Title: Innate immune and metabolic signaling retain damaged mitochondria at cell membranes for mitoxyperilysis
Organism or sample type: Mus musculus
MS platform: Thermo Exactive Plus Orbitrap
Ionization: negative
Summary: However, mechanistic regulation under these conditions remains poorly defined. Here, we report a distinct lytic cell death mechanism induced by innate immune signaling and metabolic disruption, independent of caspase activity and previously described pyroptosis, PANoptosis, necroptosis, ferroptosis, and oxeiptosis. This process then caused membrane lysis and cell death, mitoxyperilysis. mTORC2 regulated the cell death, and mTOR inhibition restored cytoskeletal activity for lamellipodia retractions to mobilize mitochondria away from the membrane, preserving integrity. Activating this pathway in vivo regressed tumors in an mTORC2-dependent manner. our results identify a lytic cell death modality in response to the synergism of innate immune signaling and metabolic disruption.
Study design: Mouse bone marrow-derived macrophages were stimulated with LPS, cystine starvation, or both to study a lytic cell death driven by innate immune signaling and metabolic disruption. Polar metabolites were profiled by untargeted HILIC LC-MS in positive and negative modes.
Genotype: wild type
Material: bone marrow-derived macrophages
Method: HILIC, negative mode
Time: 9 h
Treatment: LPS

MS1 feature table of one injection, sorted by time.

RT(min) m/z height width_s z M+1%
18.42 744.0144 1.9e5 7 - -
18.42 724.5352 7.8e4 9 - -
18.42 305.1637 6.7e4 60 - -
18.46 582.0049 1.1e6 9 - -
18.46 664.0086 1.0e6 7 - -
18.46 417.9984 1.0e6 7 - -
18.46 396.0163 1.0e6 7 - -
18.46 335.9954 9.1e5 7 - -
18.46 746.0121 6.8e5 9 - -
18.46 341.1091 6.6e5 21 - -
18.46 828.0162 4.5e5 9 - -
18.46 303.0695 3.2e5 23 - -
18.46 141.0613 3.1e5 37 - -
18.46 448.0040 2.3e5 30 - -
18.46 374.0057 2.2e5 9 - -
18.46 200.9726 2.1e5 47 - -
18.46 221.0666 2.0e5 26 - -
18.46 326.9421 1.3e5 12 - -
18.46 75.0084 1.3e5 25 - -
18.46 806.5388 1.3e5 14 - -
18.46 305.0793 9.7e4 42 - -
18.46 111.0087 6.0e4 26 - -
18.50 354.0611 7.5e5 9 - -
18.50 272.0209 6.6e5 9 - -
18.50 692.9757 5.0e5 45 - -
18.50 376.0060 4.6e5 9 - -
18.50 341.0254 3.2e5 19 - -
18.50 673.9561 2.7e5 16 - -
18.50 129.0193 2.3e5 9 - -
18.50 527.0133 2.2e5 9 - -
18.50 343.1247 1.7e5 14 - -
18.50 281.0876 1.7e5 12 - -
18.50 101.0608 1.6e5 50 - -
18.50 715.5011 1.5e5 9 - -
18.50 880.0085 1.4e5 24 - -
18.50 826.5212 1.1e5 53 - -
18.50 71.0135 5.1e4 62 - -
18.53 445.0103 3.9e5 14 - -
18.53 124.0016 2.6e5 50 - -
18.53 702.0281 1.7e5 21 - -
18.53 143.1077 1.5e5 25 - -
18.53 423.0281 1.4e5 14 - -
18.53 342.9785 1.3e5 16 - -
18.53 146.0248 1.1e5 68 - -
18.57 155.0326 2.8e5 86 - -
18.57 423.1119 1.7e5 28 - -
18.57 129.0922 1.5e5 21 - -
18.61 140.9998 3.8e5 44 - -
18.61 289.0327 3.7e5 12 - -
18.61 82.0031 3.6e5 28 - -
18.61 632.0411 2.0e5 12 - -
18.61 144.0246 2.0e5 26 - -
18.61 117.9758 6.5e4 57 - -
18.61 67.6219 5.3e4 35 - -
18.61 505.7681 5.3e4 47 - -
18.61 201.1134 4.7e4 14 - -
18.61 97.1461 4.6e4 19 - -
18.65 140.9983 4.6e5 12 - -
18.65 692.9937 3.3e5 42 - -
18.65 855.0046 2.9e5 52 - -
18.65 867.0229 2.5e5 26 - -
18.65 826.0185 2.2e5 19 1 30
18.65 281.9818 1.4e5 16 - -
18.65 470.2545 1.3e5 21 - -
18.65 611.9921 5.3e4 43 - -
18.65 319.0944 4.8e4 30 - -
18.69 467.0347 1.0e6 9 - -
18.69 799.0496 9.0e5 65 1 20
18.69 549.0371 8.9e5 9 - -
18.69 275.0881 4.0e5 9 - -
18.69 797.5468 1.4e5 24 - -
18.69 839.0510 1.3e5 21 - -
18.69 342.2003 1.2e5 94 - -
18.69 417.0364 1.2e5 28 - -
18.69 340.0503 5.5e4 28 - -
18.73 338.0662 6.1e5 9 - -
18.73 609.9956 2.4e5 24 - -
18.73 382.0304 2.3e5 9 - -
18.73 879.5085 2.3e5 21 - -
18.73 360.0483 1.5e5 9 - -
18.77 773.0008 4.8e5 52 - -
18.77 881.0538 4.1e5 45 - -
18.77 326.1696 2.8e5 12 - -
18.77 244.1665 2.7e5 10 - -
18.77 143.0235 2.6e5 106 - -
18.77 141.0507 1.8e5 14 - -
18.77 464.0333 1.5e5 12 - -
18.77 129.0558 1.4e5 16 - -
18.77 128.0045 1.4e5 14 - -
18.77 140.9826 1.2e5 33 - -
18.77 140.9880 1.2e5 26 - -
18.77 209.9997 5.5e4 21 - -
18.77 93.0345 4.5e4 14 - -
18.81 261.0725 8.1e5 9 - -
18.81 446.9810 5.7e5 58 - -
18.81 283.0544 3.3e5 9 - -
18.81 692.0000 2.0e5 28 - -
18.81 620.0247 1.5e5 19 - -
18.81 432.0477 1.4e5 21 - -
18.81 365.9824 1.4e5 21 - -
18.81 703.0142 1.2e5 9 - -
18.81 72.3213 1.0e5 19 - -
18.85 785.0184 1.7e5 21 2 77
18.85 215.0099 1.2e5 73 - -
18.85 264.1087 1.1e5 12 - -
18.89 247.0571 6.7e5 12 - -
18.89 229.0464 4.8e5 9 - -
18.89 291.0209 3.1e5 9 - -
18.89 744.0151 1.8e5 28 2 61
18.89 833.1670 1.2e5 12 - -
18.89 446.0634 5.5e4 24 - -
18.89 304.8826 5.2e4 26 - -
18.93 341.1467 9.4e5 14 - -
18.93 269.0389 6.5e5 9 - -
18.93 423.1495 4.9e5 17 - -
18.93 505.1524 4.0e5 14 - -
18.93 455.0261 2.8e5 9 - -
18.93 373.0239 2.8e5 12 - -
18.93 537.0291 2.7e5 9 - -
18.93 91.6331 2.2e5 24 - -
18.93 560.9882 1.9e5 55 - -
18.93 445.0104 1.9e5 14 - -
18.93 669.1603 1.9e5 12 - -
18.93 609.0169 1.7e5 9 - -
18.93 160.9621 1.6e5 21 - -
18.93 363.0072 1.1e5 14 - -
18.93 390.0006 5.8e4 21 - -
18.97 478.9841 5.9e5 96 - -
18.97 140.9981 3.6e5 9 - -
18.97 141.0618 2.9e5 21 - -
18.97 587.1558 2.9e5 14 - -
18.97 363.9852 2.3e5 47 - -
18.97 527.0129 1.8e5 19 - -
18.97 596.0519 1.6e5 12 - -
18.97 141.0374 1.2e5 26 - -
18.97 141.0511 1.1e5 38 - -
18.97 855.0295 5.9e4 14 - -
19.01 141.0002 3.3e5 26 - -
19.01 774.9978 1.5e5 28 - -
19.01 141.0412 1.3e5 24 - -
19.01 144.0246 1.3e5 36 - -
19.01 821.0055 1.3e5 26 - -
19.01 141.0437 1.2e5 14 - -
19.01 141.0639 1.1e5 12 - -
19.01 482.0239 4.0e4 21 - -
19.05 310.9915 7.4e5 9 - -
19.05 402.9946 6.7e5 14 - -
19.05 230.5298 4.5e5 14 - -
19.05 622.9923 2.8e5 9 - -
19.05 351.9931 2.6e5 12 - -
19.05 141.0610 2.6e5 19 - -
19.05 726.9783 2.5e5 9 - -
19.05 113.0243 2.5e5 9 - -
19.05 484.0482 2.2e5 7 - -
19.05 857.0015 1.2e5 47 - -
19.05 111.0087 4.4e4 21 - -
19.09 118.9695 9.3e5 70 - -
19.09 82.0031 3.4e5 33 - -
19.09 458.0848 1.9e5 10 - -
19.09 480.0671 1.8e5 10 - -
19.09 217.5481 1.7e5 17 - -
19.09 403.1329 1.7e5 17 - -
19.09 236.0773 1.7e5 10 - -
19.09 502.0487 1.5e5 7 - -
19.09 201.1134 1.0e5 10 - -
19.09 411.0991 9.2e4 14 - -
19.09 141.0646 8.5e4 24 - -
19.09 145.0506 8.0e4 19 - -
19.13 681.9973 5.4e5 10 - -
19.13 319.0133 3.7e5 10 - -
19.13 471.1208 2.7e5 17 - -
19.13 553.1226 2.5e5 12 - -
19.13 656.9977 1.8e5 43 - -
19.13 410.9872 1.4e5 12 - -
19.13 330.0046 1.3e5 12 - -
19.13 357.1415 1.3e5 10 - -
19.13 329.0967 1.3e5 12 - -
19.13 366.1283 1.2e5 21 - -
19.13 635.1283 1.1e5 12 - -
19.13 764.0013 1.1e5 7 - -
19.13 274.1518 1.1e5 12 - -
19.13 370.5043 9.8e4 14 - -
19.13 504.9220 9.2e4 24 - -
19.13 480.9840 9.2e4 14 - -
19.13 318.0804 9.2e4 12 - -
19.13 422.9194 9.0e4 17 - -
19.13 318.0180 4.6e4 12 - -
19.13 141.0532 4.4e4 12 - -
19.16 140.9993 3.1e5 43 - -
19.16 427.0187 1.9e5 31 - -
19.16 340.0155 1.8e5 33 - -
19.16 284.1251 1.7e5 14 - -
19.16 341.1090 1.7e5 9 - -
19.16 410.9454 1.5e5 41 - -
19.16 140.9834 1.1e5 24 - -
19.16 492.9481 8.6e4 33 - -
19.16 335.0336 8.1e4 36 - -
19.16 402.0369 7.4e4 19 - -
19.21 574.9936 1.5e5 41 - -
19.21 642.9920 1.4e5 38 - -
19.21 354.0314 9.3e4 10 - -
19.21 693.9795 7.1e4 21 - -
19.21 141.2378 3.7e4 40 - -
19.24 225.0992 6.0e5 12 - -
19.24 396.9814 4.6e5 64 1 17
19.24 314.9783 3.8e5 96 - -
19.24 279.4500 3.7e5 19 - -
19.24 741.0739 3.7e5 12 3 138
19.24 250.0461 1.4e5 14 - -
19.24 739.0016 1.3e5 41 - -
19.24 236.9711 1.3e5 12 - -
19.24 748.7378 1.2e5 7 - -
19.24 724.9961 1.1e5 26 - -
19.24 477.9873 1.0e5 19 - -
19.24 233.9783 9.6e4 33 - -
19.24 527.9696 7.6e4 22 - -
19.24 140.9688 5.4e4 19 - -
19.24 332.0490 4.1e4 12 - -
19.24 305.0799 3.7e4 14 - -
19.28 140.9731 2.5e5 31 - -
19.28 328.9422 2.4e5 43 - -
19.28 307.1025 1.7e5 9 - -
19.28 185.1118 1.5e5 181 - -
19.28 504.0210 1.2e5 12 - -
19.28 422.0185 1.1e5 26 - -
19.28 140.0090 9.7e4 50 - -
19.28 482.7564 9.2e4 12 - -
19.28 567.9846 8.0e4 22 - -
19.28 673.9979 7.6e4 19 - -
19.28 586.0254 7.2e4 22 - -
19.28 377.0075 5.3e4 38 - -
19.32 604.2094 7.9e5 17 1 26
19.32 544.1875 4.2e5 17 1 32
19.32 425.1299 3.6e5 17 - -
19.32 525.1430 3.2e5 12 1 28
19.32 686.2152 3.2e5 17 - -
19.32 442.0169 2.6e5 112 - -
19.32 234.9756 2.6e5 38 - -
19.32 383.1195 2.4e5 19 - -
19.32 465.1228 2.3e5 14 - -
19.32 736.0174 2.2e5 24 - -
19.32 547.1247 2.0e5 14 - -
19.32 768.2191 2.0e5 10 - -
19.32 253.5050 1.8e5 7 - -
19.32 607.1469 1.8e5 10 - -
19.32 689.1520 1.1e5 14 - -
19.32 313.9815 8.9e4 14 - -
19.32 283.2640 8.9e4 12 - -
19.32 581.8900 7.7e4 14 - -
19.32 292.0107 6.5e4 29 - -
19.32 580.1652 6.3e4 17 - -
19.32 614.0490 6.0e4 33 - -
19.32 670.9092 3.9e4 24 - -
19.36 246.9392 1.1e5 17 - -
19.36 349.0544 9.5e4 10 - -
19.36 225.5452 9.3e4 17 - -
19.36 574.9523 7.1e4 38 - -
19.36 395.9848 6.5e4 48 - -
19.40 289.1151 7.4e5 10 - -
19.40 311.0971 3.2e5 10 - -
19.40 654.0133 2.6e5 24 - -
19.40 333.0791 2.6e5 7 - -
19.40 570.1861 2.2e5 10 2 54
19.40 246.1456 1.8e5 12 - -
19.40 287.1471 9.2e4 12 - -
19.40 280.1038 7.8e4 12 - -
19.40 187.0975 6.1e4 38 - -
19.40 532.0429 5.9e4 17 - -
19.40 510.0610 5.3e4 19 - -
19.44 490.0056 4.7e5 26 - -
19.44 572.0094 3.4e5 26 - -
19.44 328.1487 2.1e5 12 - -
19.44 818.0209 1.3e5 22 - -
19.44 306.9603 1.1e5 31 - -
19.44 161.0457 1.1e5 19 - -
19.44 509.0216 1.1e5 17 - -
19.44 202.9495 9.4e4 19 - -
19.44 342.8952 7.9e4 19 - -
19.44 483.2617 7.0e4 12 - -
19.44 179.9762 6.5e4 89 - -
19.44 412.9411 6.2e4 31 - -
19.44 315.0073 5.3e4 29 - -
19.44 141.0456 5.1e4 43 - -
19.44 211.0613 5.0e4 12 - -
19.48 463.9987 1.2e5 43 - -
19.48 318.0336 1.1e5 26 - -
19.48 330.9377 8.1e4 12 - -
19.48 402.0103 5.9e4 29 - -
19.52 360.5678 4.0e5 10 - -
19.52 236.0303 2.3e5 36 - -
19.52 243.9966 2.3e5 41 - -
19.52 341.0254 9.3e4 12 - -
19.52 140.9699 8.5e4 17 - -
19.52 363.0072 6.0e4 10 - -
19.52 391.0709 5.8e4 40 - -
19.52 385.9380 5.4e4 19 - -
19.52 463.0125 5.1e4 12 - -
19.52 504.9955 5.0e4 24 - -
19.56 408.0030 8.3e5 36 1 9
19.56 304.0179 6.6e5 48 - -
19.56 154.0276 3.3e5 36 - -
19.56 141.0352 2.0e5 9 - -
19.56 181.0094 1.6e5 60 - -
19.56 482.2541 1.4e5 108 - -
19.56 340.9163 8.4e4 19 - -
19.56 259.9704 8.1e4 26 - -
19.56 434.0091 5.3e4 79 - -
19.60 276.5577 2.6e5 10 - -
19.60 326.9420 1.3e5 50 - -
19.60 408.9449 1.1e5 43 - -
19.60 233.9786 9.5e4 19 - -
19.60 285.1315 9.4e4 12 - -
19.60 396.0116 8.3e4 14 - -
19.60 155.0656 7.3e4 10 - -
19.60 347.0398 6.4e4 21 - -
19.64 345.0169 1.0e6 12 2 30
19.64 841.1016 9.3e5 9 1 30
19.64 306.0763 9.0e5 12 1 16
19.64 328.0485 8.0e5 9 - -
19.64 689.0491 7.8e5 12 1 23
19.64 304.0608 7.0e5 9 - -
19.64 272.0886 6.9e5 9 - -
19.64 355.0104 5.5e5 12 - -
19.64 667.0652 5.4e5 12 1 28
19.64 328.0583 5.1e5 12 - -
19.64 344.5212 4.3e5 12 - -
19.64 260.1362 4.2e5 14 - -
19.64 350.0402 3.6e5 9 - -
19.64 338.0486 3.5e5 9 - -
19.64 128.0353 3.3e5 12 - -
19.64 398.0209 3.3e5 9 - -
19.64 439.0223 3.2e5 9 - -
19.64 266.0879 3.0e5 17 1 27
19.64 179.0381 2.8e5 46 - -
19.64 265.0746 2.8e5 65 - -
19.64 361.9962 2.2e5 12 - -
19.64 356.0079 2.1e5 12 2 32
19.64 711.0304 2.1e5 12 - -
19.64 360.9705 1.7e5 17 - -
19.64 853.0564 1.6e5 9 - -
19.64 321.1301 1.5e5 17 - -
19.64 771.0534 1.5e5 12 - -
19.64 342.1394 1.5e5 12 - -
19.64 328.5500 1.5e5 9 - -
19.64 348.0910 1.4e5 14 - -
19.64 259.1409 1.1e5 9 - -
19.64 733.0128 1.1e5 9 - -
19.64 267.9364 1.0e5 12 - -
19.64 213.0017 8.8e4 19 - -
19.64 384.0326 8.1e4 19 - -
19.64 713.0260 8.0e4 9 - -
19.64 144.0246 7.4e4 17 - -
19.64 103.9567 7.2e4 21 - -
19.64 457.2464 5.9e4 14 - -
19.64 390.0005 4.7e4 26 - -
19.64 170.0435 3.9e4 48 - -
19.68 333.5303 8.6e5 12 - -
19.68 335.0245 3.4e5 12 - -
19.68 426.1615 1.3e5 9 - -
19.68 369.0496 1.2e5 9 - -
19.68 773.0481 1.1e5 9 - -
19.68 144.9595 7.2e4 34 - -
19.68 301.0514 5.4e4 48 - -
19.72 356.1550 1.1e5 12 - -
19.72 485.0687 7.2e4 26 - -
19.72 93.0345 5.0e4 21 - -
19.76 274.1518 4.1e5 14 - -
19.76 410.0615 7.9e4 33 - -
19.76 320.9135 5.8e4 17 - -
19.76 788.5477 4.5e4 38 - -
19.80 846.7964 4.3e5 10 2 74
19.80 285.0491 3.6e5 73 - -
19.80 756.9617 2.7e5 12 - -
19.80 757.1636 1.6e5 10 - -
19.80 848.2649 1.1e5 10 - -
19.80 807.7632 1.1e5 10 - -
19.80 355.5119 8.6e4 19 - -
19.80 154.9283 7.8e4 58 - -
19.80 657.2558 7.2e4 7 - -
19.80 140.9829 6.5e4 38 - -
19.80 442.9736 5.5e4 39 - -
19.80 381.0092 4.4e4 24 - -
19.80 499.0397 4.3e4 14 - -
19.80 159.8938 4.0e4 63 - -
19.84 646.2215 2.5e5 17 1 40
19.84 396.1365 1.8e5 12 - -
19.84 630.4652 1.6e5 7 - -
19.84 454.2304 1.4e5 10 - -
19.84 263.0122 1.3e5 60 - -
19.84 244.1411 1.1e5 12 - -
19.84 586.1992 1.0e5 15 - -
19.84 628.2108 9.4e4 7 - -
19.84 478.1394 8.5e4 12 - -
19.84 201.0202 8.0e4 29 - -
19.84 606.9673 7.4e4 10 - -
19.84 301.1628 7.3e4 10 - -
19.84 149.0609 7.2e4 36 - -
19.84 456.0169 7.1e4 10 - -
19.84 829.2731 6.6e4 10 - -
19.84 326.1446 6.2e4 10 - -
